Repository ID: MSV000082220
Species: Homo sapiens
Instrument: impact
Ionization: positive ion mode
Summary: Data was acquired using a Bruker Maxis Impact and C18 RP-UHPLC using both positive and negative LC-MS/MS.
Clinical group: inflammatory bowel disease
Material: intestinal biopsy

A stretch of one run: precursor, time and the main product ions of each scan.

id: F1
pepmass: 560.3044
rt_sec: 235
mass_to_charge: [129.1001, 133.0856, 557.2955, 557.8017, 560.3047]
abundance: [4.6, 6.8, 9.0, 5.0, 100.0]

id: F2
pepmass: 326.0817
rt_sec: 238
mass_to_charge: [209.0612, 244.0326, 245.0322, 246.0229, 249.0788, 250.0861, 258.0460, 260.0479, 265.0545, 285.0579, 287.0518, 290.1070, 291.1139, 292.1191, 309.0576, 310.0671, 311.0570, 326.0822]
abundance: [10.5, 14.2, 3.7, 5.3, 8.9, 5.5, 5.2, 3.4, 3.5, 13.0, 5.2, 11.6, 71.3, 12.1, 6.0, 2.9, 2.9, 100.0]

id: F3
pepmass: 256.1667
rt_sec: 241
mass_to_charge: [152.0603, 153.0636, 165.0681, 166.0748, 167.0839, 168.0876]
abundance: [18.6, 2.1, 15.5, 8.8, 100.0, 12.3]

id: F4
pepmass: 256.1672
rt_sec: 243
mass_to_charge: [152.0605, 153.0634, 165.0683, 166.0749, 167.0837, 168.0872]
abundance: [17.9, 2.6, 20.0, 8.4, 100.0, 11.3]

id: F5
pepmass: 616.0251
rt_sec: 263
mass_to_charge: [89.0604, 124.0773, 129.1014, 133.0826, 155.0956, 177.1074, 331.9487, 393.9662, 455.9891, 457.9771, 475.9943, 477.9795, 540.0002, 558.0043]
abundance: [46.5, 25.8, 37.8, 60.5, 20.2, 20.2, 27.2, 35.4, 20.5, 25.0, 41.9, 32.3, 100.0, 45.3]

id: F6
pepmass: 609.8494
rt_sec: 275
mass_to_charge: [58.0436, 73.0286, 80.0550, 87.0443, 89.0599, 102.0667, 111.0705, 115.0754, 117.0889, 124.0794, 131.0682, 133.0852, 134.0888, 137.0613, 143.0672, 144.0768, 146.0927, 155.0969, 159.1022, 166.0878, 168.1057, 175.0964, 177.1102, 178.1131, 188.1010, 210.1139, 221.1372, 232.1239]
abundance: [4.0, 11.7, 22.0, 6.3, 61.5, 38.9, 7.8, 3.9, 8.1, 40.8, 4.6, 100.0, 4.6, 3.9, 3.4, 8.5, 24.2, 14.0, 4.0, 4.7, 4.7, 4.8, 41.3, 3.2, 3.7, 3.3, 7.5, 3.0]

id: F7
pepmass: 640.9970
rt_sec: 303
mass_to_charge: [58.0433, 73.0279, 80.0553, 87.0424, 89.0601, 102.0667, 117.0891, 124.0799, 131.0702, 133.0846, 134.0880, 137.0649, 144.0771, 146.0927, 155.0988, 166.0898, 168.1056, 177.1102, 188.1004, 196.0848, 221.1349, 232.1272, 251.0833, 262.1260, 393.2086, 602.0182, 613.3350, 641.0026]
abundance: [15.3, 6.1, 18.9, 8.7, 67.0, 33.2, 10.2, 48.7, 8.7, 100.0, 8.7, 8.4, 33.4, 30.9, 17.3, 13.6, 12.8, 45.6, 13.4, 6.7, 7.3, 7.6, 6.2, 7.8, 8.4, 42.2, 6.5, 6.2]

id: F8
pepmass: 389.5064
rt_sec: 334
mass_to_charge: [147.1142, 175.0141, 176.0182, 193.0228, 227.0432, 231.0757, 275.0665, 276.0645, 331.1276, 332.1313, 387.1902]
abundance: [3.7, 100.0, 7.2, 7.1, 5.7, 6.5, 10.3, 3.5, 60.1, 9.2, 5.9]

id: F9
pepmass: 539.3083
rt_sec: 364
mass_to_charge: [86.0980, 104.1076, 124.9965, 146.9793, 184.0719, 240.0968, 264.0536, 337.2697, 343.1856, 450.1924, 455.2085, 467.1987, 483.2435, 484.2441, 502.2684, 502.3224, 526.3282, 539.3105]
abundance: [7.8, 37.4, 6.9, 12.3, 100.0, 5.1, 5.0, 14.5, 3.9, 3.3, 4.0, 3.5, 61.9, 11.5, 2.9, 3.3, 3.9, 2.9]

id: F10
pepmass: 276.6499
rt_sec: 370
mass_to_charge: [104.1053, 112.9914, 124.9975, 136.9305, 139.0316, 149.0109, 154.9401, 162.9469, 172.9501, 180.9568, 184.0717, 185.0746, 190.9668, 198.9641, 210.9621, 214.9373, 216.9766, 228.9780, 255.9995]
abundance: [48.7, 31.6, 29.7, 33.2, 19.1, 11.7, 15.7, 24.5, 11.8, 41.6, 100.0, 11.5, 11.5, 35.4, 32.4, 15.2, 26.2, 17.2, 14.4]

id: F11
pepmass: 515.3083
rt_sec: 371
mass_to_charge: [86.0966, 104.1066, 105.1107, 146.9804, 180.9570, 184.0712, 198.9666, 212.0500, 216.9765, 240.0970, 313.2711, 314.2743, 334.9546, 359.1779, 415.2180, 437.1952, 449.1923, 459.2441, 460.2469, 478.2576, 478.3245, 479.3270, 485.7717, 486.2737, 515.3088]
abundance: [6.2, 46.0, 2.1, 16.9, 2.0, 6.3, 3.1, 2.9, 3.0, 2.9, 26.4, 4.9, 2.0, 2.2, 2.5, 2.2, 3.5, 100.0, 14.2, 2.9, 13.8, 4.5, 5.6, 3.5, 7.8]

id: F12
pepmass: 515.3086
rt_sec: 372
mass_to_charge: [86.0973, 104.1061, 105.1105, 146.9807, 180.9559, 184.0716, 198.9659, 212.0475, 216.9748, 240.0984, 313.2711, 314.2747, 334.9573, 415.2213, 449.1908, 459.2433, 460.2475, 467.1973, 478.2592, 478.3256, 479.3289, 485.7695, 486.2722, 515.3090]
abundance: [7.3, 58.3, 2.9, 17.8, 3.3, 8.2, 2.9, 2.9, 3.4, 2.8, 29.7, 5.3, 2.6, 2.3, 4.0, 100.0, 16.2, 2.3, 2.1, 16.9, 4.4, 6.1, 3.5, 5.5]
